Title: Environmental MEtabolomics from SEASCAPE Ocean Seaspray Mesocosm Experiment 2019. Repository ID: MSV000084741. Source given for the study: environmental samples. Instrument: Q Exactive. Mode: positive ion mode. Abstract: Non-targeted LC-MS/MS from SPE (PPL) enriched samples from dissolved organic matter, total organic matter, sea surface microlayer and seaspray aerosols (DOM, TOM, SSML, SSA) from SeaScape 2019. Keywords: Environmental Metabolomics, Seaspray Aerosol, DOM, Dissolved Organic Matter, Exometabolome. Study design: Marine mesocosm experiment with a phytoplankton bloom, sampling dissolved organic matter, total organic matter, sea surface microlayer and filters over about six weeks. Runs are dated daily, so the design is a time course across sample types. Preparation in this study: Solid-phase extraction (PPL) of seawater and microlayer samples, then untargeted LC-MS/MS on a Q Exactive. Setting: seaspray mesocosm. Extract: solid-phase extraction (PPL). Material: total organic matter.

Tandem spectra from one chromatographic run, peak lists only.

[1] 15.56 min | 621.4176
149.0225 75
184.0723 100
207.0651 46

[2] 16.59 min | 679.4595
149.0232 100

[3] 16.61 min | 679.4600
149.0230 100
184.0726 78

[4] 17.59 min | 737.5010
737.3371 8
737.4064 20
737.5402 100

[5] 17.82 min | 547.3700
504.3216 39
505.3245 100

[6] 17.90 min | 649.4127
88.0219 87
149.0235 77
163.0390 40
176.0925 60
184.0736 100
193.0501 74
207.0667 56
217.0859 44

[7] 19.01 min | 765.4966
765.3946 19
765.5367 100

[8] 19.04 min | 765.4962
765.3986 25
765.5392 100

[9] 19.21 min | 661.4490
73.0642 37
149.0226 27
184.0729 78
619.4246 100
620.4302 28

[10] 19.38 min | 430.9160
144.9188 5
210.0077 100
212.0047 62
235.0158 5
247.0163 4
248.0234 16
250.0211 12
261.0323 9
263.0288 6
320.9931 3
344.1945 4
392.9499 8
394.9406 10
430.9162 64

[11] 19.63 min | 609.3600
155.0318 88
155.0686 73
184.0731 52
199.0587 100
215.0095 69
271.1187 54
359.1744 59

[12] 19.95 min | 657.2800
466.2669 10
467.2754 13
468.2849 10
496.2569 11
497.2469 25
511.2387 26
521.2491 13
523.2392 15
525.2768 11
526.2851 13
541.2513 16
569.2920 16
570.2041 11
570.2940 100

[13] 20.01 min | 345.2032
95.0859 83
109.1015 100
119.0858 97
121.1016 100
137.1330 51
145.1017 75
147.1180 64
149.1332 60
161.1330 50
191.1448 65
207.1173 66
257.1556 55
285.2221 69
313.2179 50

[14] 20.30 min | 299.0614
95.0856 63
145.1012 54
173.0963 61
187.1116 46
197.1333 58
225.1638 58
239.1803 70
253.1593 49
267.1190 49
281.1913 100
284.1192 65

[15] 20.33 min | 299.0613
81.0699 52
109.1012 53
117.0549 70
133.1013 62
173.0962 78
197.1346 54
211.1116 51
225.1277 76
239.1445 97
239.1801 71
271.1499 61
281.1561 54
281.1920 80
284.1218 100

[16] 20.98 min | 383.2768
69.0699 2
95.0856 2
109.1011 2
121.1004 2
123.1170 1
135.1173 2
145.1009 2
149.0233 3
159.1172 2
161.0961 2
199.1489 2
295.1701 1
306.6841 1
383.2772 100

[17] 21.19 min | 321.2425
81.0697 24
95.0853 30
97.0645 20
109.0646 78
119.0854 23
121.1013 18
123.0804 16
133.1011 18
147.1165 23
165.1273 100
191.1429 19
265.1794 41
289.2163 90
321.2449 75

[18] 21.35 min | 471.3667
95.0856 1
105.0700 1
107.0855 1
109.1013 2
121.1014 1
123.1171 1
135.1170 2
137.1322 1
147.1169 1
149.0234 2
151.1119 1
159.1176 1
161.1330 1
471.3654 100

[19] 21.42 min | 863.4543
184.0730 20
393.1550 19
393.2445 20
395.2196 49
521.3003 27
691.4435 19
693.4281 49
694.4267 20
737.4260 100
738.4225 42

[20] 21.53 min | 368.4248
366.1073 1
368.4250 100

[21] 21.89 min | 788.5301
86.0968 13
125.0001 11
143.1250 4
184.0733 100
185.0768 17
186.0781 6
290.1215 5
324.9735 5
402.8268 4
412.2788 5
492.0066 4
620.5421 4
656.8126 5

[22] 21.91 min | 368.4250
360.0025 1
368.4251 100

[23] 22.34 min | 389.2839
69.0701 12
83.0858 13
95.0858 9
109.1017 12
135.1177 10
181.1026 11
223.1125 12
225.1288 17
245.1355 8
263.1447 15
265.1597 10
374.2679 15
384.0068 17
389.2876 100

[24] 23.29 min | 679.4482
327.0812 6
381.1274 12
383.1408 35
437.1871 53
439.2025 53
451.2136 7
455.1980 12
493.1923 9
493.2499 100
495.2653 27
511.2610 31
549.2462 6
549.3314 61
605.4008 7

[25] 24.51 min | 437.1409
116.9718 21
203.0362 28
205.0522 68
219.0685 30
222.0548 18
246.0916 37
247.0991 43
260.1082 27
311.1514 36
329.1623 27
334.1674 100
352.1777 21
414.1245 27
432.1359 69

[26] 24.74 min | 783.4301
184.0733 3
198.9747 2
230.9938 3
270.9861 34
273.1803 23
274.1841 3
286.9805 2
288.9965 7
329.0279 36
330.0312 3
453.2823 5
555.2211 100
556.2243 23
783.4296 6

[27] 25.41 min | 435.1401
64.0336 6
71.0785 6
98.9838 24
188.0961 6
269.0991 6
312.9496 6
367.0721 12
369.0805 42
387.0979 11
389.1047 21
407.1183 100
412.1204 21
426.0900 6
430.1469 12
